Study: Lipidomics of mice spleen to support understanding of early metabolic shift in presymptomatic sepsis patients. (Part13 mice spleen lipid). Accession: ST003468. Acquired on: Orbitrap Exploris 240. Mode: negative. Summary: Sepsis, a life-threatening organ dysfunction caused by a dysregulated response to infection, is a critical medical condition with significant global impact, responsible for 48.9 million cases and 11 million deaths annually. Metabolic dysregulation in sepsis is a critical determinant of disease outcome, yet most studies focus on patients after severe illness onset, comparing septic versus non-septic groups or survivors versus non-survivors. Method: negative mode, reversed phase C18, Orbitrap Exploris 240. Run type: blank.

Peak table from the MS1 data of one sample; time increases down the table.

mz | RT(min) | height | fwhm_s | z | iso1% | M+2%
307.855 | 6.38 | 3.2e4 | 11 | - | - | -
460.876 | 6.38 | 2.8e4 | 9 | - | - | -
521.991 | 6.39 | 3.1e4 | 56 | - | - | -
634.760 | 6.39 | 2.9e4 | 15 | - | - | -
528.863 | 6.39 | 2.3e4 | 17 | - | - | -
608.193 | 6.41 | 3.6e4 | 9 | - | - | -
576.802 | 6.41 | 3.2e4 | 12 | - | - | -
201.822 | 6.41 | 2.7e4 | 15 | - | - | -
293.884 | 6.42 | 3.3e4 | 12 | - | - | -
248.849 | 6.42 | 2.6e4 | 19 | - | - | -
225.025 | 6.42 | 2.3e4 | 12 | - | - | -
343.910 | 6.44 | 3.4e4 | 8 | - | - | -
577.084 | 6.45 | 3.1e4 | 7 | - | - | -
551.800 | 6.45 | 2.9e4 | 15 | - | - | -
644.788 | 6.46 | 3.1e4 | 62 | - | - | -
241.057 | 6.47 | 3.0e4 | 23 | - | - | -
799.142 | 6.47 | 2.8e4 | 13 | - | - | -
504.804 | 6.47 | 2.4e4 | 17 | - | - | -
229.881 | 6.47 | 2.4e4 | 7 | - | - | -
564.830 | 6.48 | 3.0e4 | 17 | - | - | -
810.034 | 6.49 | 3.0e4 | 7 | - | - | -
503.066 | 6.49 | 2.9e4 | 48 | - | - | -
460.875 | 6.49 | 2.3e4 | 7 | - | - | -
660.824 | 6.50 | 3.3e4 | 41 | - | - | -
491.830 | 6.50 | 2.4e4 | 3 | - | - | -
818.066 | 6.51 | 4.7e4 | 15 | - | - | -
211.949 | 6.51 | 2.3e4 | 5 | - | - | -
661.997 | 6.52 | 2.5e4 | 3 | - | - | -
306.859 | 6.52 | 2.3e4 | 23 | - | - | -
299.905 | 6.54 | 4.3e4 | 11 | - | - | -
323.997 | 6.54 | 3.8e4 | 27 | - | - | -
836.778 | 6.54 | 2.4e4 | 19 | - | - | -
223.899 | 6.55 | 3.4e4 | 5 | - | - | -
436.816 | 6.55 | 2.6e4 | 11 | - | - | -
213.870 | 6.55 | 2.4e4 | 23 | - | - | -
603.808 | 6.56 | 2.6e4 | 7 | - | - | -
221.850 | 6.56 | 2.5e4 | 106 | - | - | -
367.906 | 6.56 | 2.3e4 | 9 | - | - | -
743.139 | 6.57 | 3.8e4 | 19 | 1 | 76 | -
820.064 | 6.57 | 3.5e4 | 29 | - | - | -
808.036 | 6.57 | 3.4e4 | 10 | - | - | -
315.075 | 6.57 | 3.3e4 | 5 | - | - | -
619.224 | 6.57 | 2.3e4 | 6 | - | - | -
594.123 | 6.58 | 4.2e4 | 17 | - | - | -
495.844 | 6.58 | 4.0e4 | 21 | - | - | -
839.461 | 6.58 | 2.6e4 | 5 | - | - | -
595.121 | 6.59 | 3.1e4 | 22 | - | - | -
506.132 | 6.59 | 3.0e4 | 19 | - | - | -
216.781 | 6.59 | 2.7e4 | 10 | - | - | -
573.789 | 6.59 | 2.7e4 | 46 | - | - | -
634.823 | 6.59 | 2.5e4 | 7 | - | - | -
877.215 | 6.59 | 2.4e4 | 5 | - | - | -
491.359 | 6.60 | 5.7e4 | 6 | - | - | -
617.226 | 6.60 | 4.0e4 | 9 | - | - | -
609.266 | 6.60 | 4.0e4 | 7 | - | - | -
745.137 | 6.60 | 3.1e4 | 7 | - | - | -
774.808 | 6.60 | 2.6e4 | 19 | - | - | -
601.235 | 6.60 | 2.6e4 | 7 | - | - | -
608.330 | 6.60 | 2.4e4 | 8 | - | - | -
227.931 | 6.60 | 2.3e4 | 12 | - | - | -
599.237 | 6.61 | 5.0e4 | 9 | - | - | -
551.237 | 6.61 | 4.3e4 | 7 | - | - | -
246.965 | 6.61 | 3.1e4 | 19 | - | - | -
354.913 | 6.61 | 2.8e4 | 39 | - | - | -
938.490 | 6.61 | 2.7e4 | 7 | - | - | -
254.917 | 6.61 | 2.7e4 | 10 | - | - | -
454.134 | 6.61 | 2.5e4 | 19 | - | - | -
598.373 | 6.62 | 4.8e4 | 7 | - | - | -
743.556 | 6.62 | 3.1e4 | 6 | - | - | -
227.493 | 6.62 | 2.8e4 | 19 | - | - | -
201.822 | 6.62 | 2.3e4 | 6 | - | - | -
393.171 | 6.64 | 3.6e4 | 20 | - | - | -
291.200 | 6.64 | 3.0e4 | 45 | - | - | -
381.858 | 6.64 | 2.7e4 | 10 | - | - | -
696.795 | 6.64 | 2.7e4 | 7 | - | - | -
281.950 | 6.64 | 2.3e4 | 14 | - | - | -
574.177 | 6.65 | 4.3e4 | 24 | - | - | -
507.121 | 6.65 | 3.7e4 | 10 | - | - | -
804.197 | 6.65 | 3.5e4 | 15 | 1 | 64 | -
417.078 | 6.65 | 2.7e4 | 19 | - | - | -
544.184 | 6.65 | 2.7e4 | 8 | - | - | -
693.790 | 6.65 | 2.7e4 | 9 | - | - | -
607.269 | 6.66 | 5.5e4 | 7 | - | - | -
680.757 | 6.66 | 3.0e4 | 13 | - | - | -
712.774 | 6.66 | 2.7e4 | 20 | - | - | -
462.879 | 6.66 | 2.4e4 | 21 | - | - | -
515.115 | 6.67 | 3.5e4 | 26 | - | - | -
585.980 | 6.67 | 2.5e4 | 11 | - | - | -
389.891 | 6.68 | 2.6e4 | 7 | - | - | -
718.783 | 6.68 | 2.5e4 | 7 | - | - | -
462.116 | 6.68 | 2.4e4 | 35 | - | - | -
253.773 | 6.69 | 2.9e4 | 5 | - | - | -
359.871 | 6.70 | 2.7e4 | 12 | - | - | -
564.829 | 6.70 | 2.4e4 | 9 | - | - | -
625.803 | 6.71 | 4.4e4 | 51 | - | - | -
564.148 | 6.71 | 2.3e4 | 27 | - | - | -
298.156 | 6.72 | 2.6e4 | 5 | - | - | -
244.849 | 6.72 | 2.3e4 | 11 | - | - | -
217.850 | 6.73 | 5.5e4 | 106 | - | - | -
329.085 | 6.73 | 2.7e4 | 15 | - | - | -
877.215 | 6.75 | 3.0e4 | 21 | - | - | -
257.768 | 6.75 | 2.7e4 | 8 | - | - | -
234.912 | 6.75 | 2.4e4 | 7 | - | - | -
560.886 | 6.76 | 3.0e4 | 16 | - | - | -
716.775 | 6.76 | 2.4e4 | 12 | - | - | -
304.925 | 6.76 | 2.4e4 | 3 | - | - | -
731.178 | 6.77 | 2.6e4 | 3 | - | - | -
208.837 | 6.77 | 2.4e4 | 8 | - | - | -
696.793 | 6.78 | 3.9e4 | 6 | - | - | -
309.174 | 6.78 | 3.2e4 | 35 | - | - | -
248.850 | 6.78 | 3.2e4 | 8 | - | - | -
299.919 | 6.78 | 2.4e4 | 8 | - | - | -
546.183 | 6.78 | 2.3e4 | 6 | - | - | -
508.817 | 6.79 | 2.6e4 | 7 | - | - | -
513.169 | 6.80 | 3.9e4 | 22 | - | - | -
722.795 | 6.80 | 3.9e4 | 55 | - | - | -
420.068 | 6.80 | 3.6e4 | 6 | - | - | -
608.812 | 6.80 | 3.0e4 | 6 | - | - | -
315.075 | 6.80 | 2.8e4 | 11 | - | - | -
712.774 | 6.81 | 3.3e4 | 15 | - | - | -
569.846 | 6.81 | 2.5e4 | 15 | - | - | -
557.816 | 6.82 | 5.5e4 | 25 | - | - | -
596.010 | 6.82 | 3.3e4 | 35 | - | - | -
293.179 | 6.83 | 3.4e4 | 82 | - | - | -
258.916 | 6.83 | 3.0e4 | 10 | - | - | -
526.849 | 6.83 | 3.0e4 | 6 | - | - | -
608.331 | 6.83 | 2.7e4 | 9 | - | - | -
328.880 | 6.83 | 2.4e4 | 22 | - | - | -
439.888 | 6.85 | 2.5e4 | 18 | - | - | -
379.156 | 6.86 | 2.4e4 | 14 | - | - | -
223.848 | 6.86 | 2.3e4 | 33 | - | - | -
535.289 | 6.86 | 2.3e4 | 10 | - | - | -
680.757 | 6.88 | 3.0e4 | 27 | - | - | -
304.940 | 6.88 | 2.7e4 | 33 | - | - | -
544.184 | 6.88 | 2.5e4 | 13 | - | - | -
748.744 | 6.89 | 3.0e4 | 27 | - | - | -
631.818 | 6.89 | 2.8e4 | 7 | - | - | -
247.840 | 6.89 | 2.6e4 | 21 | - | - | -
241.883 | 6.89 | 2.4e4 | 19 | - | - | -
525.866 | 6.89 | 2.3e4 | 9 | - | - | -
253.773 | 6.90 | 2.3e4 | 15 | - | - | -
320.875 | 6.90 | 2.3e4 | 19 | - | - | -
210.884 | 6.91 | 2.9e4 | 10 | - | - | -
419.074 | 6.91 | 2.3e4 | 15 | - | - | -
712.837 | 6.92 | 2.5e4 | 26 | - | - | -
356.911 | 6.92 | 2.5e4 | 11 | - | - | -
262.858 | 6.93 | 4.9e4 | 4 | - | - | -
342.824 | 6.93 | 4.6e4 | 5 | - | - | -
429.876 | 6.93 | 4.3e4 | 7 | - | - | -
416.846 | 6.93 | 4.1e4 | 5 | - | - | -
367.906 | 6.93 | 3.6e4 | 7 | - | - | -
508.816 | 6.95 | 2.7e4 | 4 | - | - | -
312.856 | 6.95 | 2.5e4 | 20 | - | - | -
492.831 | 6.95 | 2.3e4 | 35 | - | - | -
323.900 | 6.96 | 3.3e4 | 78 | - | - | -
201.822 | 6.96 | 2.7e4 | 8 | - | - | -
441.892 | 6.96 | 2.5e4 | 19 | - | - | -
505.802 | 6.97 | 3.8e4 | 52 | 3 | 75 | -
491.830 | 6.97 | 2.7e4 | 8 | - | - | -
514.833 | 6.99 | 2.6e4 | 9 | - | - | -
211.949 | 6.99 | 2.4e4 | 22 | - | - | -
379.156 | 6.99 | 2.3e4 | 5 | - | - | -
224.028 | 7.00 | 3.8e4 | 44 | - | - | -
221.850 | 7.00 | 2.5e4 | 52 | - | - | -
291.884 | 7.01 | 3.5e4 | 7 | - | - | -
585.981 | 7.01 | 3.0e4 | 8 | - | - | -
450.844 | 7.01 | 2.6e4 | 11 | - | - | -
241.057 | 7.01 | 2.5e4 | 50 | - | - | -
234.912 | 7.01 | 2.4e4 | 17 | - | - | -
918.612 | 7.02 | 3.6e4 | 7 | - | - | -
655.158 | 7.02 | 3.1e4 | 9 | - | - | -
411.881 | 7.02 | 2.8e4 | 25 | - | - | -
595.121 | 7.02 | 2.5e4 | 13 | - | - | -
980.581 | 7.03 | 3.7e4 | 6 | 1 | 72 | -
912.595 | 7.05 | 5.4e4 | 6 | 1 | 60 | -
772.608 | 7.05 | 3.0e4 | 7 | - | - | -
417.077 | 7.05 | 2.6e4 | 15 | - | - | -
808.037 | 7.05 | 2.6e4 | 4 | - | - | -
781.630 | 7.06 | 4.3e4 | 10 | - | - | -
395.908 | 7.06 | 3.3e4 | 81 | - | - | -
331.979 | 7.06 | 2.3e4 | 17 | - | - | -
244.849 | 7.06 | 2.3e4 | 15 | - | - | -
326.904 | 7.07 | 4.0e4 | 63 | - | - | -
384.875 | 7.07 | 3.0e4 | 33 | - | - | -
621.787 | 7.07 | 2.5e4 | 15 | - | - | -
238.871 | 7.08 | 2.3e4 | 10 | - | - | -
712.771 | 7.10 | 2.3e4 | 9 | - | - | -
631.817 | 7.11 | 3.3e4 | 66 | - | - | -
565.281 | 7.11 | 3.2e4 | 34 | - | - | -
500.141 | 7.11 | 2.3e4 | 7 | - | - | -
577.085 | 7.12 | 3.3e4 | 22 | - | - | -
634.822 | 7.12 | 3.0e4 | 30 | - | - | -
210.884 | 7.12 | 2.9e4 | 5 | - | - | -
508.816 | 7.12 | 2.7e4 | 13 | - | - | -
379.156 | 7.12 | 2.7e4 | 9 | - | - | -
225.025 | 7.12 | 2.3e4 | 19 | - | - | -
306.919 | 7.13 | 3.3e4 | 34 | - | - | -
381.859 | 7.13 | 2.8e4 | 29 | - | - | -
804.197 | 7.13 | 2.8e4 | 22 | - | - | -
361.889 | 7.13 | 2.5e4 | 7 | - | - | -
221.852 | 7.13 | 2.3e4 | 6 | - | - | -
229.881 | 7.13 | 2.3e4 | 18 | - | - | -
213.871 | 7.14 | 3.3e4 | 12 | - | - | -
660.824 | 7.14 | 2.9e4 | 32 | - | - | -
564.829 | 7.14 | 2.7e4 | 17 | - | - | -
634.760 | 7.16 | 3.0e4 | 13 | - | - | -
362.940 | 7.16 | 2.4e4 | 13 | - | - | -
774.746 | 7.16 | 2.3e4 | 3 | - | - | -
566.835 | 7.17 | 3.9e4 | 35 | - | - | -
520.832 | 7.18 | 2.3e4 | 3 | - | - | -
354.913 | 7.19 | 3.3e4 | 53 | - | - | -
755.761 | 7.19 | 2.4e4 | 15 | - | - | -
622.856 | 7.20 | 3.8e4 | 42 | - | - | -
896.090 | 7.20 | 3.1e4 | 5 | - | - | -
731.177 | 7.20 | 3.0e4 | 80 | - | - | -
644.788 | 7.20 | 3.0e4 | 43 | - | - | -
696.793 | 7.20 | 2.6e4 | 10 | - | - | -
805.196 | 7.20 | 2.3e4 | 9 | - | - | -
868.041 | 7.21 | 4.1e4 | 6 | 1 | 53 | -
898.088 | 7.21 | 3.8e4 | 5 | - | - | -
253.773 | 7.21 | 3.5e4 | 38 | - | - | -
436.877 | 7.21 | 2.7e4 | 23 | - | - | -
359.871 | 7.21 | 2.7e4 | 23 | - | - | -
503.066 | 7.21 | 2.7e4 | 25 | - | - | -
447.972 | 7.21 | 2.4e4 | 6 | - | - | -
234.912 | 7.21 | 2.4e4 | 9 | - | - | -
244.849 | 7.21 | 2.4e4 | 8 | - | - | -
458.861 | 7.22 | 2.5e4 | 38 | - | - | -
866.043 | 7.23 | 3.1e4 | 7 | 1 | 81 | -
573.789 | 7.24 | 3.1e4 | 19 | - | - | -
655.159 | 7.24 | 2.7e4 | 11 | - | - | -
686.773 | 7.25 | 2.8e4 | 14 | - | - | -
780.761 | 7.25 | 2.4e4 | 5 | - | - | -
514.833 | 7.27 | 3.2e4 | 13 | - | - | -
222.028 | 7.28 | 2.3e4 | 31 | - | - | -
706.757 | 7.29 | 2.6e4 | 13 | - | - | -
201.822 | 7.31 | 2.6e4 | 23 | - | - | -
236.759 | 7.31 | 2.4e4 | 23 | - | - | -
257.768 | 7.32 | 3.0e4 | 21 | - | - | -
588.820 | 7.33 | 3.0e4 | 22 | - | - | -
308.936 | 7.33 | 2.9e4 | 84 | - | - | -
573.790 | 7.34 | 3.3e4 | 6 | - | - | -
877.215 | 7.38 | 2.4e4 | 9 | - | - | -
577.085 | 7.38 | 2.3e4 | 7 | - | - | -
307.856 | 7.39 | 2.5e4 | 26 | - | - | -
432.857 | 7.40 | 2.8e4 | 15 | - | - | -
622.790 | 7.40 | 2.6e4 | 6 | - | - | -
594.123 | 7.41 | 3.3e4 | 15 | - | - | -
521.846 | 7.41 | 2.7e4 | 15 | - | - | -
343.910 | 7.42 | 4.5e4 | 57 | - | - | -
564.830 | 7.42 | 2.4e4 | 9 | - | - | -
241.882 | 7.43 | 2.4e4 | 5 | - | - | -
241.758 | 7.44 | 2.9e4 | 10 | - | - | -
566.774 | 7.44 | 2.6e4 | 7 | - | - | -
384.861 | 7.44 | 2.3e4 | 4 | - | - | -
243.947 | 7.45 | 2.5e4 | 6 | - | - | -
462.879 | 7.45 | 2.5e4 | 14 | - | - | -
465.248 | 7.45 | 2.4e4 | 4 | - | - | -
242.852 | 7.46 | 4.6e4 | 12 | - | - | -
587.978 | 7.46 | 2.9e4 | 51 | - | - | -
284.899 | 7.46 | 2.3e4 | 7 | - | - | -
361.889 | 7.48 | 4.2e4 | 8 | - | - | -
314.736 | 7.48 | 3.9e4 | 3 | - | - | -
227.796 | 7.48 | 3.4e4 | 11 | - | - | -
202.073 | 7.48 | 2.5e4 | 3 | - | - | -
293.885 | 7.48 | 2.5e4 | 4 | - | - | -
233.931 | 7.48 | 2.4e4 | 21 | - | - | -
212.911 | 7.49 | 5.6e4 | 5 | - | - | -
299.919 | 7.49 | 2.7e4 | 13 | - | - | -
596.010 | 7.49 | 2.7e4 | 37 | - | - | -
342.824 | 7.49 | 2.6e4 | 38 | - | - | -
281.950 | 7.49 | 2.4e4 | 16 | - | - | -
544.184 | 7.49 | 2.3e4 | 15 | - | - | -
306.859 | 7.50 | 2.4e4 | 7 | - | - | -
362.940 | 7.52 | 3.4e4 | 15 | - | - | -
272.959 | 7.52 | 3.0e4 | 47 | - | - | -
328.880 | 7.52 | 2.6e4 | 17 | - | - | -
244.849 | 7.52 | 2.4e4 | 12 | - | - | -
371.841 | 7.52 | 2.4e4 | 5 | - | - | -
225.025 | 7.52 | 2.4e4 | 15 | - | - | -
436.877 | 7.53 | 3.0e4 | 11 | - | - | -
696.794 | 7.53 | 2.7e4 | 30 | - | - | -
458.861 | 7.53 | 2.6e4 | 14 | - | - | -
201.822 | 7.53 | 2.5e4 | 13 | - | - | -
693.790 | 7.53 | 2.3e4 | 27 | - | - | -
513.169 | 7.54 | 3.0e4 | 60 | - | - | -
573.790 | 7.56 | 2.9e4 | 3 | - | - | -
280.825 | 7.56 | 2.9e4 | 38 | - | - | -
506.132 | 7.56 | 2.7e4 | 42 | - | - | -
309.895 | 7.56 | 2.5e4 | 37 | - | - | -
904.135 | 7.57 | 3.2e4 | 11 | - | - | -
460.876 | 7.57 | 2.3e4 | 26 | - | - | -
916.026 | 7.59 | 3.0e4 | 13 | - | - | -
514.833 | 7.60 | 3.1e4 | 27 | - | - | -
393.171 | 7.60 | 2.7e4 | 19 | - | - | -
450.844 | 7.60 | 2.7e4 | 19 | - | - | -
577.084 | 7.60 | 2.6e4 | 11 | - | - | -
655.159 | 7.60 | 2.6e4 | 35 | - | - | -
686.773 | 7.60 | 2.4e4 | 5 | - | - | -
912.031 | 7.61 | 4.3e4 | 15 | 1 | 68 | 109
359.871 | 7.61 | 3.8e4 | 11 | - | - | -
903.135 | 7.61 | 3.5e4 | 15 | - | - | -
804.197 | 7.61 | 3.2e4 | 35 | 1 | 60 | -
223.899 | 7.61 | 3.2e4 | 29 | - | - | -
240.856 | 7.61 | 2.4e4 | 7 | - | - | -
324.882 | 7.61 | 2.3e4 | 22 | - | - | -
564.829 | 7.63 | 3.1e4 | 13 | - | - | -
569.845 | 7.63 | 2.4e4 | 22 | - | - | -
280.905 | 7.64 | 2.4e4 | 38 | - | - | -
232.922 | 7.65 | 2.5e4 | 7 | - | - | -
573.789 | 7.65 | 2.4e4 | 8 | - | - | -
905.000 | 7.65 | 2.3e4 | 7 | - | - | -
462.117 | 7.65 | 2.3e4 | 7 | - | - | -
319.889 | 7.66 | 4.2e4 | 5 | - | - | -
306.919 | 7.66 | 2.6e4 | 37 | - | - | -
304.925 | 7.66 | 2.6e4 | 5 | - | - | -
221.850 | 7.67 | 3.0e4 | 35 | - | - | -
236.759 | 7.67 | 2.9e4 | 25 | - | - | -
671.798 | 7.67 | 2.7e4 | 9 | - | - | -
244.849 | 7.67 | 2.7e4 | 14 | - | - | -
504.864 | 7.67 | 2.6e4 | 13 | - | - | -
277.821 | 7.69 | 3.0e4 | 64 | - | - | -
1032.093 | 7.69 | 2.9e4 | 11 | - | - | -
585.981 | 7.69 | 2.7e4 | 52 | - | - | -
915.028 | 7.70 | 3.9e4 | 16 | - | - | -
320.875 | 7.71 | 3.0e4 | 52 | - | - | -
343.894 | 7.71 | 2.8e4 | 25 | - | - | -
298.156 | 7.71 | 2.3e4 | 7 | - | - | -
712.774 | 7.72 | 2.8e4 | 22 | - | - | -
805.197 | 7.72 | 2.7e4 | 7 | - | - | -
1031.097 | 7.72 | 2.3e4 | 5 | - | - | -
290.934 | 7.73 | 4.6e4 | 24 | - | - | -
236.929 | 7.73 | 2.3e4 | 5 | - | - | -
460.875 | 7.74 | 2.5e4 | 15 | - | - | -
609.826 | 7.74 | 2.3e4 | 9 | - | - | -
258.916 | 7.74 | 2.3e4 | 26 | - | - | -
686.772 | 7.76 | 2.6e4 | 5 | - | - | -
566.774 | 7.77 | 2.5e4 | 11 | - | - | -
551.799 | 7.79 | 3.2e4 | 45 | - | - | -
1030.093 | 7.79 | 2.4e4 | 5 | - | - | -
439.888 | 7.80 | 3.2e4 | 35 | - | - | -
256.822 | 7.80 | 2.5e4 | 4 | - | - | -
221.852 | 7.80 | 2.4e4 | 8 | - | - | -
755.761 | 7.80 | 2.4e4 | 4 | - | - | -
836.777 | 7.80 | 2.4e4 | 15 | - | - | -
563.832 | 7.81 | 2.5e4 | 5 | - | - | -
508.816 | 7.81 | 2.3e4 | 21 | - | - | -
389.891 | 7.83 | 3.7e4 | 40 | - | - | -
203.060 | 7.83 | 2.4e4 | 13 | - | - | -
504.804 | 7.83 | 2.4e4 | 5 | - | - | -
712.838 | 7.84 | 2.3e4 | 7 | - | - | -
660.825 | 7.85 | 2.7e4 | 17 | - | - | -
234.912 | 7.86 | 2.4e4 | 7 | - | - | -
308.935 | 7.89 | 3.5e4 | 6 | - | - | -
204.980 | 7.89 | 2.5e4 | 13 | - | - | -
312.856 | 7.89 | 2.4e4 | 7 | - | - | -
589.832 | 7.89 | 2.4e4 | 10 | - | - | -
511.962 | 7.89 | 2.4e4 | 6 | - | - | -
222.028 | 7.89 | 2.3e4 | 9 | - | - | -
450.845 | 7.90 | 2.4e4 | 9 | - | - | -
525.866 | 7.91 | 2.9e4 | 15 | - | - | -
214.783 | 7.91 | 2.3e4 | 23 | - | - | -
565.282 | 7.91 | 2.3e4 | 14 | - | - | -
243.955 | 7.92 | 2.4e4 | 13 | - | - | -
367.906 | 7.93 | 2.7e4 | 44 | - | - | -
573.790 | 7.93 | 2.6e4 | 6 | - | - | -
612.770 | 7.93 | 2.3e4 | 9 | - | - | -
233.915 | 7.94 | 5.1e4 | 6 | - | - | -
361.889 | 7.94 | 4.4e4 | 4 | - | - | -
488.828 | 7.94 | 4.4e4 | 5 | - | - | -
262.857 | 7.94 | 4.0e4 | 23 | - | - | -
299.905 | 7.94 | 3.6e4 | 19 | - | - | -
281.950 | 7.94 | 3.5e4 | 3 | - | - | -
233.930 | 7.94 | 3.3e4 | 13 | - | - | -
201.822 | 7.94 | 2.5e4 | 19 | - | - | -
400.783 | 7.94 | 2.5e4 | 5 | - | - | -
307.856 | 7.94 | 2.5e4 | 9 | - | - | -
227.931 | 7.94 | 2.5e4 | 9 | - | - | -
222.830 | 7.94 | 2.3e4 | 6 | - | - | -
362.941 | 7.95 | 4.2e4 | 7 | - | - | -
544.184 | 7.95 | 2.4e4 | 12 | - | - | -
748.745 | 7.95 | 2.3e4 | 5 | - | - | -
596.010 | 7.96 | 2.8e4 | 8 | - | - | -
680.756 | 7.97 | 3.0e4 | 14 | - | - | -
436.816 | 7.97 | 2.5e4 | 9 | - | - | -
566.774 | 7.97 | 2.3e4 | 7 | - | - | -
304.940 | 7.99 | 2.6e4 | 38 | - | - | -
693.790 | 7.99 | 2.5e4 | 7 | - | - | -
634.761 | 8.00 | 3.3e4 | 15 | - | - | -
712.774 | 8.00 | 2.6e4 | 5 | - | - | -
424.843 | 8.00 | 2.3e4 | 17 | - | - | -
238.858 | 8.00 | 2.3e4 | 19 | - | - | -
755.760 | 8.01 | 2.6e4 | 4 | - | - | -
877.216 | 8.03 | 2.8e4 | 13 | - | - | -
381.859 | 8.03 | 2.5e4 | 34 | - | - | -
774.808 | 8.05 | 3.7e4 | 81 | - | - | -
257.768 | 8.05 | 3.4e4 | 15 | - | - | -
458.861 | 8.05 | 2.8e4 | 6 | - | - | -
462.879 | 8.05 | 2.3e4 | 25 | - | - | -
655.159 | 8.06 | 3.5e4 | 3 | - | - | -
